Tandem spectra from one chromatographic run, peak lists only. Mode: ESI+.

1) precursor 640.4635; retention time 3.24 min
186.0972	15
196.0902	100
197.1102	25
214.0237	15
310.1286	41
324.7729	10
427.0847	9
429.1470	9
494.9281	9
516.1267	8
517.1785	8
525.2742	8
527.0558	7
559.6159	13
561.0927	11
568.1786	14
572.9906	7
578.8999	9
584.2380	8
585.8353	7
592.6965	10
593.0312	8
593.8442	7
597.2408	13
599.9626	11
610.0853	11
612.0115	8
616.2972	17
616.9619	12
617.8969	7
620.9847	17
621.4407	11
621.9249	12
623.9056	14
633.1674	11
640.4721	7

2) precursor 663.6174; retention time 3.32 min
399.9805	2
495.1830	17
496.2334	4
530.9781	4
549.0076	3
549.2086	3
550.3181	3
551.2333	64
552.2861	24
553.3683	9
572.0846	4
576.0233	2
588.6054	2
589.1874	3
597.9321	2
599.6159	2
600.1533	3
605.8989	5
607.2725	100
607.7882	4
608.2681	50
615.7241	4
617.0623	3
617.8804	5
618.1323	2
618.8378	2
619.6154	2
622.7098	3
631.1597	2
635.1891	2
643.8973	4
644.2465	2
644.8683	6
645.6912	5
646.1657	3
653.0845	2

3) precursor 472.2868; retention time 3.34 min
233.9019	47
234.1097	17
235.0132	12
254.0849	13
281.9884	21
283.9425	21
301.0363	12
310.0994	100
311.0696	16
312.1643	28
324.0591	16
336.9390	15
338.1650	41
339.0722	24
340.1708	14
376.0369	14
382.1790	17
392.3258	14
395.9632	13
399.0835	19
411.0884	28
418.0536	12
421.1551	14
422.2858	15
426.0563	30
426.7938	13
427.9180	15
430.0861	12
431.3610	12
435.9559	12
443.0791	25
444.2491	99
445.2482	97
448.9467	15
452.9853	14
453.8251	20

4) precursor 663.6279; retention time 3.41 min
334.2279	3
450.0999	3
455.2045	3
495.2902	17
496.1762	5
497.2417	3
526.8662	3
531.3974	3
535.4009	4
549.2787	3
551.2244	62
551.6636	8
552.2721	25
553.1838	3
575.0062	3
584.9125	4
589.1011	4
590.1788	4
598.8009	3
603.3019	4
607.2811	100
607.9733	5
608.3035	34
609.2628	6
616.9349	5
618.3833	3
628.0149	3
628.8779	3
630.7864	3
631.8702	3
633.8636	5
644.0238	3
645.0483	7
647.3706	4
652.8969	3
654.0038	3

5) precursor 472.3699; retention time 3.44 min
207.1310	15
213.2054	18
234.0195	29
240.0464	15
261.9540	22
281.8953	19
310.1400	88
311.0197	39
312.1065	19
337.1156	20
339.1735	21
340.0513	17
366.9111	23
377.9722	13
382.1233	15
385.7096	22
391.8360	13
392.9198	14
393.3030	14
395.8025	12
397.0357	12
408.2139	22
408.8075	14
424.8347	16
426.7618	13
430.2883	15
435.1718	13
443.0422	23
444.2260	100
445.1591	66
446.1945	27
449.5282	13
450.3473	12
451.3761	13
453.1246	17
455.1068	14

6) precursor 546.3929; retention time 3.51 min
184.9168	12
339.1154	19
410.0048	19
413.1752	13
418.9914	11
444.1857	12
455.8055	15
465.9365	22
472.1863	100
473.2384	38
483.0393	44
484.1732	19
485.0109	33
486.0809	10
500.1995	87
500.9562	18
501.2045	32
506.4877	16
509.1592	26
511.4937	10
512.0841	13
518.1685	89
519.2587	45
520.1300	15
521.9711	17
523.1622	18
524.4441	17
527.2340	10
527.8445	18
528.0538	28
528.2327	16
528.7681	41
528.9936	17
529.3088	11
542.3068	10
543.0533	15

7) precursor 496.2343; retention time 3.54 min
266.7097	6
294.2667	6
322.9684	5
329.8660	5
333.0099	10
334.0803	100
335.1776	27
336.0975	18
352.0119	5
363.6866	7
368.7976	5
390.0849	4
402.4282	5
419.1813	5
420.9600	28
421.8753	9
422.9445	6
432.2180	7
433.1266	10
436.8981	5
446.1619	6
447.4320	5
450.0982	19
450.9713	12
451.9489	8
455.0242	5
457.3658	8
459.3350	7
461.1058	5
468.2008	4
470.0238	7
473.9457	6
475.9236	4
477.8839	9
479.9240	12
489.4593	8

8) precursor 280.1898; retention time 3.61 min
109.0215	3
137.0530	5
146.9923	9
148.0307	8
149.0389	6
151.0789	4
152.9646	14
153.9904	5
161.1852	10
167.0083	5
180.0478	100
180.9521	11
182.0285	7
183.1783	5
203.0216	3
207.0078	4
218.9697	7
219.9929	5
221.0069	4
223.8966	5
227.0938	7
230.1581	3
231.0619	4
233.8996	6
234.9664	11
236.2466	3
239.9934	3
242.2135	4
243.2093	7
245.1607	16
252.0762	6
261.0615	9
262.1958	7
263.1507	11
264.0461	6
275.3342	4

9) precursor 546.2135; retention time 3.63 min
313.2105	7
413.0613	9
414.3063	9
443.2113	9
469.9324	8
472.1997	71
473.1665	9
473.8061	7
481.8333	7
491.8343	9
499.0037	23
499.9108	17
500.1181	17
500.2847	7
501.2077	23
501.4586	7
501.9742	22
502.9593	8
505.0679	11
506.0579	9
507.8030	8
512.8984	8
513.2110	9
515.9734	7
517.0587	100
518.0385	28
518.2302	17
519.1199	27
526.3453	7
527.1584	8
527.7833	19
528.0825	27
528.2675	15
529.1066	10
530.2047	8
540.3042	10

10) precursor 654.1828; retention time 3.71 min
196.1603	71
200.0664	15
210.1120	100
214.1521	46
398.0992	18
416.0532	18
453.9281	19
483.8969	18
493.3031	15
527.2327	40
527.8973	16
541.1843	72
551.0490	16
578.5551	16
590.8980	16
593.2405	27
602.2841	25
605.3899	21
606.7622	17
609.0302	17
612.5236	18
616.5234	22
616.8685	33
618.0896	18
620.8967	15
626.2900	27
630.3688	18
632.9637	20
635.0399	35
635.4315	31
635.8796	46
636.3411	22
636.8629	22
637.2737	15
638.8035	24
644.5219	16

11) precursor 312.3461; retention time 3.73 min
131.0529	16
133.1012	31
137.1781	15
144.9880	14
162.9905	11
164.9906	13
171.1465	11
174.9281	15
177.0924	100
184.9593	16
187.9781	46
196.1172	13
208.9592	37
214.0530	12
220.9877	21
225.0704	31
237.1191	10
241.0530	18
241.8647	10
253.1609	49
266.7717	17
274.0530	11
281.1469	15
283.1404	13
284.0606	20
287.7517	10
288.0867	18
288.8344	11
292.9346	28
293.8381	17
294.0944	35
294.8442	10
295.1256	22
295.2782	15
295.9908	24
297.0839	10

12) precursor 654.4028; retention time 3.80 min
180.1155	13
196.0827	40
197.0853	18
210.1102	100
214.1164	42
227.9448	15
229.1174	22
427.1996	19
441.2350	49
442.1213	14
444.8701	19
458.9149	17
459.5608	13
470.1657	13
475.9594	14
508.7093	15
527.0704	16
541.2350	49
565.9271	13
591.1807	17
593.0607	13
606.4536	14
608.3907	14
609.7880	24
615.7833	16
625.8681	20
626.2609	15
626.4738	17
628.3008	19
629.8125	15
634.9723	19
636.2261	25
637.0558	14
640.6158	18
642.1472	23
651.1470	21

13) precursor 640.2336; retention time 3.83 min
196.1006	100
214.1512	25
220.0842	5
266.9592	7
310.0377	10
311.0943	7
360.8660	8
400.0098	6
427.2499	9
460.3033	10
468.0220	6
501.3383	19
512.8716	13
526.9609	14
527.2991	16
566.8004	17
574.5100	6
576.9407	6
583.7407	6
584.9905	8
586.8349	8
593.9032	14
602.9009	11
603.7145	6
608.8166	12
611.8352	9
612.2318	22
614.6887	7
614.8683	12
617.9648	6
619.8707	7
621.7815	18
628.1165	5
628.9592	7
630.0218	7
631.7405	6

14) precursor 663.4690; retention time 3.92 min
336.0819	3
343.9521	3
353.3968	3
381.9472	3
404.3968	3
429.8978	3
465.2097	4
495.2308	14
496.1080	4
502.0582	3
536.3079	3
551.2729	62
552.2515	31
553.2999	3
582.2427	3
590.2573	3
607.2972	100
607.9354	3
608.3076	31
609.0029	3
615.4262	3
615.8384	3
616.1821	3
616.9578	5
617.8832	5
618.9819	3
630.1930	4
632.1667	4
638.9003	4
639.4283	3
642.0563	6
642.4916	6
643.7123	4
644.6420	4
645.0576	6
655.1760	3

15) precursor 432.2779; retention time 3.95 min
190.9761	4
245.0315	4
248.0876	4
250.9285	5
265.0643	5
299.9968	13
313.2552	10
333.9594	6
337.8655	4
349.2736	5
357.0806	5
369.3019	7
374.0495	7
385.0004	9
387.1386	14
388.0004	7
389.2740	6
391.1155	5
396.9287	5
401.0844	5
402.0218	6
403.0999	50
404.0732	9
405.3301	6
406.3673	8
408.7144	6
410.1182	6
413.0218	22
413.8364	8
414.0931	12
414.4506	5
414.8976	9
415.2116	100
416.1508	16
423.1466	8
427.0464	7

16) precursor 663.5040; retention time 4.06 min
336.1558	5
474.4910	4
495.1713	8
495.3130	3
496.2488	13
528.5906	4
549.2422	4
550.2702	4
551.2836	63
552.2488	25
553.2761	4
574.0287	3
586.7271	3
587.1357	3
588.2708	3
590.0367	4
607.2811	100
607.8829	4
608.2977	38
609.1682	7
611.2095	3
613.4288	3
615.0785	3
616.0732	7
616.8933	4
617.7759	6
618.9201	4
634.6093	4
644.0440	6
646.0948	6
646.8483	3
647.1749	5
651.3693	3
653.7720	4
655.8290	4
660.8696	4

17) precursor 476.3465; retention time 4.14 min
195.0532	4
212.8345	3
215.9909	4
222.0530	3
232.0217	4
239.9522	4
253.1214	4
253.9218	8
264.1587	4
301.1157	4
311.0558	7
329.0219	4
353.2405	5
373.6780	3
387.9907	7
390.0844	3
401.9016	5
413.1279	9
415.0749	4
419.8798	6
429.7985	4
429.9470	4
430.1296	5
431.0182	5
446.5219	5
447.0549	4
448.0769	5
448.6880	4
448.9783	10
454.8990	4
458.0821	19
458.8538	11
459.2500	100
460.1939	10
464.9257	3
465.7092	5

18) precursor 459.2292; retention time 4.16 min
177.1256	50
190.9646	70
236.0779	47
236.9646	31
254.0218	28
335.1469	32
338.1506	100
339.0096	35
353.1880	40
368.0755	31
369.0533	52
371.0840	29
395.0786	62
399.9695	38
400.9512	31
404.2854	39
409.4279	35
412.2302	34
413.0417	43
413.8997	28
422.2189	42
424.1189	31
424.6852	31
428.1093	55
430.0388	61
430.4679	77
431.0871	47
431.3062	47
431.7236	44
432.0149	36
432.9644	41
435.7047	41
439.9252	85
440.2521	29
443.1757	40
446.8053	26

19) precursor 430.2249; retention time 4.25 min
161.0126	33
189.0218	18
221.0177	45
296.1580	18
299.9941	24
310.0687	79
323.1681	20
333.9602	18
336.9594	18
353.3656	21
364.9185	28
366.1252	32
384.9745	27
385.1602	29
386.2905	43
387.2742	17
388.0787	19
396.9589	43
397.9473	20
399.8676	32
402.0177	63
403.0493	43
403.3607	34
404.0694	18
404.3045	23
404.7550	18
405.4746	46
411.0107	42
411.2445	24
411.9776	21
412.3141	79
413.1150	31
414.2918	23
422.0200	28
423.0843	21
428.2683	100

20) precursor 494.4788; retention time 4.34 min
192.0069	4
235.0169	7
249.0262	4
272.0935	4
290.9114	5
297.9595	5
332.1381	24
333.0681	9
334.1542	61
334.9282	10
336.0118	4
357.1253	4
370.0328	7
377.0368	4
385.9149	4
405.0434	4
406.0732	6
408.0306	5
425.7159	7
430.8925	6
438.9858	4
447.0511	3
448.9999	7
450.0158	5
454.9828	3
459.0250	11
463.9934	4
466.0107	14
466.9659	5
468.1875	5
471.0559	4
473.0438	4
474.9957	22
476.0594	100
477.0640	38
478.0367	22

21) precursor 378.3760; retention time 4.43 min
157.0809	11
159.1344	18
171.0426	10
216.9655	7
243.0341	9
245.0308	7
247.1488	8
249.0424	14
265.0228	10
278.1157	6
282.0843	8
286.9543	12
306.0594	7
307.3652	8
315.9525	7
322.1053	34
323.0753	24
325.1151	9
334.0969	28
335.1171	12
336.0012	13
341.0954	10
342.0801	11
343.0712	15
350.0457	100
350.7534	7
353.2430	13
353.9041	9
355.8430	10
356.8210	10
359.1147	55
359.9717	9
360.1872	6
361.0961	27
364.6782	7
369.1541	8

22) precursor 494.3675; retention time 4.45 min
162.9782	8
277.9913	7
287.9564	10
312.1049	8
332.0521	30
333.1015	8
333.7997	10
334.0549	75
375.4281	7
418.2405	7
419.0339	11
423.1076	7
429.0214	9
435.0177	11
435.9686	9
439.2347	10
446.8315	8
447.1128	7
449.0854	27
450.0379	31
457.0341	11
462.9216	10
464.0347	12
464.9966	85
466.0293	77
467.0179	100
467.9839	23
473.5797	8
475.1258	29
476.0933	35
477.0480	23
477.4161	12
477.6947	10
478.0142	13
487.4634	9
491.3031	7

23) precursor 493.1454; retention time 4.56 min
235.0068	9
235.9247	8
257.0318	100
258.0213	73
259.0719	18
259.8984	8
281.1159	8
297.7788	8
332.1069	12
358.1162	8
362.0103	8
371.0079	8
410.4288	8
418.1008	9
432.0920	11
432.7104	8
435.0573	13
447.9388	20
449.8408	15
450.2149	8
455.6781	11
457.1790	18
458.0196	11
463.9909	20
465.9648	30
466.1619	10
467.0500	10
467.7701	12
470.2922	13
470.8120	21
472.2722	12
473.4609	13
473.7614	8
474.2500	19
475.1039	15
489.5220	10

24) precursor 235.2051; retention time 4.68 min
189.1138	5
191.0424	100
192.0388	10
217.0785	11

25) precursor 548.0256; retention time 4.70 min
161.0739	8
205.0515	11
283.0725	10
371.1142	8
391.3237	6
397.1156	6
423.4594	6
436.5219	7
453.5546	8
467.4923	11
470.9633	6
472.1984	8
473.2183	9
483.7260	6
485.0491	15
487.1647	25
500.2316	15
501.1010	8
502.8291	8
503.2194	56
504.2552	13
513.1301	15
514.1569	6
518.2514	10
519.1156	9
519.9390	9
524.3621	7
524.6499	6
527.0603	6
528.0984	17
529.1821	18
529.8088	9
530.1322	17
530.6575	9
531.1805	100
532.2150	20

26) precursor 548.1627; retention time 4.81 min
184.8656	6
267.0325	5
379.4539	6
418.9569	5
448.0457	35
449.8999	13
456.9621	7
459.1961	5
461.1067	10
473.9786	9
475.9783	100
476.3884	5
476.8245	8
485.1178	6
488.0180	5
497.7715	5
498.3785	5
501.1483	9
501.9584	7
503.0475	24
503.9546	29
504.9024	11
505.9623	65
506.1753	9
508.2336	6
511.0047	10
517.0424	6
519.3503	6
520.8513	7
528.9281	22
529.8501	38
530.9703	38
531.1981	10
531.7306	10
532.1171	8
537.9426	5

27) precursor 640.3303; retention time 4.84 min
196.1333	7
214.0847	5
367.9642	7
369.9251	8
427.2657	5
433.9521	4
449.8979	5
451.9642	5
468.8483	23
469.9639	7
470.9305	14
478.0015	17
479.0000	17
486.9498	5
496.0032	5
508.0016	31
509.0203	17
510.0202	6
511.0009	5
513.9745	5
515.8973	5
539.9444	5
566.9238	6
574.0121	5
589.8183	8
591.9843	4
592.9949	5
594.0634	7
595.1902	24
596.2207	8
602.9168	12
619.9268	34
620.8678	100
621.8980	38
622.8798	87
623.8705	25

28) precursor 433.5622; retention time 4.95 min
171.9283	13
184.7945	13
202.7864	8
239.1029	9
254.8371	19
300.0703	15
303.9917	8
313.1769	13
319.8976	9
337.9930	13
355.1927	10
357.0224	11
362.8396	11
370.0009	9
372.1364	8
374.1188	8
378.0471	8
385.0675	18
385.9988	9
386.8580	20
387.1615	25
387.9395	18
389.1403	18
396.0456	9
397.0746	19
398.0556	19
404.2126	15
406.4391	9
414.0844	12
415.1102	100
416.1042	47
417.1534	30
423.5121	12
424.1907	13
425.2083	18
425.8735	11

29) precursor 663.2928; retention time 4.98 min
205.1032	4
221.0810	4
336.1932	5
337.1184	3
353.1586	3
399.2007	8
415.2292	4
495.2220	9
496.2972	9
550.1250	5
551.2682	47
552.2318	23
580.0532	3
583.9597	3
591.2057	3
600.9360	5
607.3036	100
608.2888	35
608.4673	4
609.2426	5
615.7563	4
617.0871	4
619.1287	3
626.9238	3
632.0974	3
634.9661	4
635.2932	31
636.2713	11
644.0475	8
644.5712	4
644.8823	12
645.1707	5
645.9125	7
646.1124	8
652.7495	3
655.4582	5

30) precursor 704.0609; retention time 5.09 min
492.9906	4
495.0702	4
499.0761	2
510.9984	5
513.0736	7
514.0722	5
529.0228	98
530.0066	23
531.0266	100
532.0305	28
584.9897	2
655.9485	2
656.8750	4
683.9849	5
686.0944	6
686.9669	5
687.2133	2

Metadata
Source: Fungi
MS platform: amaZon X
Study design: Crude extracts of many fungal strains isolated from plant root endosphere were profiled by UPLC-ESI-MS/MS for chemotaxonomy. Each run is a different strain in pure culture.
Preparation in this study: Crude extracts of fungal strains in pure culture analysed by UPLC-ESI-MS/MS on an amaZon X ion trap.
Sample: material: crude extract of pure fungal culture; setting: root endosphere isolate; method: UPLC-ESI-MS/MS, amaZon X
Title: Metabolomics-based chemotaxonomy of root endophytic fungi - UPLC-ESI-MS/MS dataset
